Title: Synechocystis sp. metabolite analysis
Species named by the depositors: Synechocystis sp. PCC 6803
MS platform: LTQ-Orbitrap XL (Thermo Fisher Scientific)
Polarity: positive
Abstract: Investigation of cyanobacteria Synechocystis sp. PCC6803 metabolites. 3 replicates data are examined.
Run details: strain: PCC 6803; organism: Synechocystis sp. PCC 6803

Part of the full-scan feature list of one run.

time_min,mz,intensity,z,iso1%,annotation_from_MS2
5.28,485.287,6.5e6,-,-,
5.28,1101.696,4.5e6,1,69,C60H93N8O11+
5.28,467.277,2.5e6,-,-,
5.28,331.284,1.9e6,-,-,
5.28,493.337,1.4e6,1,30,
5.28,313.274,1.3e6,1,19,
5.28,475.326,1.3e6,1,21,
5.28,591.498,1.0e6,-,-,
5.28,865.508,8.5e5,-,-,
5.28,751.536,6.4e5,-,-,
5.28,589.483,6.1e5,-,-,
5.28,510.364,5.6e5,1,39,
5.28,867.523,4.8e5,1,58,
5.28,820.534,4.5e5,-,-,
5.28,539.288,4.3e5,1,22,
5.28,845.480,4.0e5,-,-,
5.28,605.477,3.9e5,-,-,
5.28,767.531,3.8e5,1,40,
5.28,765.515,3.6e5,1,35,
5.28,261.144,3.4e5,-,-,
5.28,794.518,3.3e5,-,-,
5.28,795.502,3.3e5,1,40,
5.28,777.492,2.9e5,1,27,
5.28,587.467,2.9e5,-,-,
5.28,831.502,2.8e5,1,69,
5.28,797.518,2.7e5,-,-,
5.33,276.108,1.8e6,-,-,
5.33,899.514,7.0e5,1,48,
5.33,557.299,7.0e5,-,-,
5.33,883.519,5.2e5,1,50,
5.33,965.607,4.3e5,1,41,
5.33,963.589,4.2e5,1,67,
5.33,925.552,3.7e5,1,39,
5.33,932.631,3.6e5,-,-,
5.33,897.498,3.1e5,1,56,
5.33,885.535,3.1e5,1,52,
5.33,795.475,3.0e5,-,-,
5.33,685.356,2.7e5,-,-,
5.39,981.601,3.7e5,1,62,
5.39,901.246,3.0e5,3,157,
5.39,795.437,2.9e5,1,30,
5.39,816.441,2.9e5,-,-,
5.43,800.464,5.5e5,1,41,
5.43,336.166,3.0e5,-,-,
5.43,1070.596,2.9e5,1,65,
5.43,805.419,2.7e5,1,42,
5.48,394.379,6.7e5,1,25,
5.48,998.626,3.3e5,1,66,
5.48,214.253,3.3e5,1,15,
5.48,247.129,2.6e5,-,-,
5.58,190.071,9.8e6,1,8,
5.58,573.303,2.6e6,1,26,
5.58,172.060,1.3e6,-,-,
5.58,555.292,1.1e6,1,24,
5.58,595.286,4.2e5,1,28,
5.58,590.330,3.3e5,1,28,
5.58,828.583,2.9e5,-,-,
5.58,346.113,2.8e5,-,-,
5.63,288.155,3.0e5,-,-,
5.72,1084.575,1.3e6,1,49,
5.72,397.208,6.7e5,1,18,
5.72,176.055,3.4e5,-,-,
5.72,424.389,2.7e5,1,35,
5.82,401.290,3.4e5,1,23,
5.87,832.436,5.9e5,1,44,
5.87,475.326,5.5e5,1,25,
5.91,399.358,2.7e5,1,25,
5.96,655.390,5.1e6,1,34,
5.96,243.097,1.5e6,1,10,
5.96,637.379,1.1e6,1,33,
5.96,897.480,5.8e5,1,45,
5.96,347.172,5.0e5,2,42,
5.96,222.062,3.6e5,-,-,
5.96,802.568,3.3e5,1,46,
6.03,672.416,8.0e6,1,35,
6.03,677.372,3.2e6,1,34,
6.03,493.337,2.4e6,1,26,
6.03,331.284,1.7e6,1,20,
6.03,1326.800,1.4e6,1,67,
6.03,1309.773,8.4e5,1,66,
6.03,1137.606,6.1e5,2,129,
6.03,1331.755,5.5e5,1,64,
6.03,1142.607,4.0e5,1,65,
6.03,1263.664,3.3e5,1,72,
6.09,360.311,1.0e6,1,22,
6.16,995.963,9.7e5,3,162,
6.16,274.140,4.3e5,-,-,
6.21,1156.587,6.4e5,1,64,
6.21,588.368,3.4e5,1,34,
6.31,1114.576,4.1e5,1,59,
6.35,560.336,2.6e6,1,28,
6.35,192.052,1.4e6,1,6,
6.40,182.190,7.5e5,1,10,
6.60,266.069,4.6e5,1,8,
6.65,284.080,4.5e5,1,7,
6.70,618.378,1.7e6,1,32,
6.70,263.124,4.5e5,1,10,
6.75,706.437,4.7e5,1,36,
6.80,171.149,2.4e6,-,-,
6.80,171.051,6.7e5,-,-,
